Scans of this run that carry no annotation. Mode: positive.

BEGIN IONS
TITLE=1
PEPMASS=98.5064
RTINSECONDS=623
96.0027 67
95.0025 8
86.9979 100
79.0636 6
END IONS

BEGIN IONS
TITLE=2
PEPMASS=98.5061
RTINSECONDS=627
96.9953 7
96.0018 29
90.9417 12
86.9967 100
END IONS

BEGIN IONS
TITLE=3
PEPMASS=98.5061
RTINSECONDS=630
96.0613 4
96.0006 28
87.9980 7
86.9966 100
END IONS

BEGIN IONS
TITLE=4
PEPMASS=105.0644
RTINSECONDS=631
105.0643 100
103.0477 19
95.0427 6
END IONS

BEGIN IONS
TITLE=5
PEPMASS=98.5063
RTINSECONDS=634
96.0033 40
88.0152 13
86.9972 100
86.0131 12
77.9952 12
END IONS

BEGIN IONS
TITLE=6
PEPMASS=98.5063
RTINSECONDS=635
96.0022 53
90.9352 4
86.9968 100
85.9975 22
END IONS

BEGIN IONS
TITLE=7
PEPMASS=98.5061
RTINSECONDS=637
97.0022 12
96.0027 72
86.9963 100
77.9927 11
END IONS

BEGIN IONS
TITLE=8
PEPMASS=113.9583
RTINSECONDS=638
113.9577 100
111.0378 13
108.9528 34
108.0074 17
100.9376 51
98.9971 16
90.9407 83
90.9236 13
END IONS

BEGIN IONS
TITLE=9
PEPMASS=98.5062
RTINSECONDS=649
97.0040 8
96.0041 66
90.9418 17
86.9985 100
85.9981 11
77.9905 15
END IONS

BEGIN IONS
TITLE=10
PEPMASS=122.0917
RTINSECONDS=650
122.0933 43
113.9585 7
106.0669 16
105.0631 100
104.8689 7
104.0553 4
79.0480 4
END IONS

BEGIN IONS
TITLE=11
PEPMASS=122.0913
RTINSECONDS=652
122.0934 20
113.9572 4
106.0669 6
105.0642 100
105.0376 6
90.9372 6
79.9770 6
79.0445 4
END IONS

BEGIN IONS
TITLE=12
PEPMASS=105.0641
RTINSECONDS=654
105.0644 100
103.0409 4
97.0024 3
88.0182 7
86.9290 6
83.9726 4
79.0442 12
END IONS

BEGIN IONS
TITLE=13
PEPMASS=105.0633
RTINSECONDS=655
105.0622 100
103.0493 6
99.0183 11
79.0453 7
END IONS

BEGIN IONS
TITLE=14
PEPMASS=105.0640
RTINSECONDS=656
105.0645 100
103.0474 7
79.0469 13
75.1109 4
END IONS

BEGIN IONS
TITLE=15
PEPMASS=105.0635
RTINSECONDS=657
105.0646 100
103.0489 3
101.0168 11
90.0129 8
79.0473 16
END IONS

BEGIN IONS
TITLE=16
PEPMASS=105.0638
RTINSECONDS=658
105.0643 100
90.0125 7
END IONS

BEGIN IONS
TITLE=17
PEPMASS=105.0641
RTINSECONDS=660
105.0639 100
93.0109 13
84.9491 4
END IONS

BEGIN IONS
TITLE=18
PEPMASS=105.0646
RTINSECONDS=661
105.0660 100
104.0655 13
END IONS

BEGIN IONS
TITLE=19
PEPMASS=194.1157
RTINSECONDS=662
194.1161 100
172.0466 11
169.9436 9
169.0170 10
164.9812 9
154.9827 6
144.9551 17
135.0360 24
118.9375 12
93.0643 10
END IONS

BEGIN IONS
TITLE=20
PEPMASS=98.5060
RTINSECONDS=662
96.0761 5
96.0028 100
95.9069 12
95.0058 14
89.9332 7
87.9971 15
87.0791 5
87.0003 52
END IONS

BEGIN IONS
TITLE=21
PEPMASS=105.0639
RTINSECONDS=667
105.0641 100
103.0482 16
95.0312 6
79.0470 22
END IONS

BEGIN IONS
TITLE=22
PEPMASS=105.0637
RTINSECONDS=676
105.0640 100
103.0457 12
80.0484 6
79.0439 5
END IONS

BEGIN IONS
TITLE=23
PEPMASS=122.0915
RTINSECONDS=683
122.0924 19
115.9994 4
108.0363 4
106.0704 10
105.0632 100
105.0356 6
103.0487 7
80.0418 4
79.0453 8
77.0269 3
END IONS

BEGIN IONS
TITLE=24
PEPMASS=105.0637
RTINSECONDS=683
105.0639 100
103.0458 16
79.0481 10
END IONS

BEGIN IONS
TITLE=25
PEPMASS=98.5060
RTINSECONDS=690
98.5068 100
96.0030 62
86.9958 42
END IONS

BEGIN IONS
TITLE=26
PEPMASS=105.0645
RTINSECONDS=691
105.0634 100
103.0478 42
79.0444 11
79.0240 7
END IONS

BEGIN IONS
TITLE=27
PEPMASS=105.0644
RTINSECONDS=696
105.0641 100
79.0463 7
END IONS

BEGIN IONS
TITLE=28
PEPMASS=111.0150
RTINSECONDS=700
109.0142 16
106.0088 30
105.0089 17
99.0066 16
98.9438 7
98.0001 8
97.0036 53
96.0031 85
86.9974 100
86.9689 7
END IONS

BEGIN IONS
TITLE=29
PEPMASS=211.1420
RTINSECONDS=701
211.1433 100
183.1469 8
168.1214 3
168.0772 4
154.0681 6
138.1246 7
137.0683 4
126.0825 2
114.0863 7
97.0611 3
86.0860 10
81.0469 4
END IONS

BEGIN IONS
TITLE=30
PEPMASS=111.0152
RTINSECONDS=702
109.0092 8
107.0072 29
106.8865 5
106.0093 98
104.9395 16
100.0055 19
97.9996 33
97.0048 99
96.0040 80
87.9967 22
86.9977 100
77.9930 9
END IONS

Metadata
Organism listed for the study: Homo sapiens
Acquired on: maXis
Material: culture supernatant
Method: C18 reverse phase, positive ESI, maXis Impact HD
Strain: Proteus mirabilis WGLW4
Extract: SPE, 100% methanol elution
Medium: tryptic soy broth
Setting: aerobic
Study: HMP cultures full set
MassIVE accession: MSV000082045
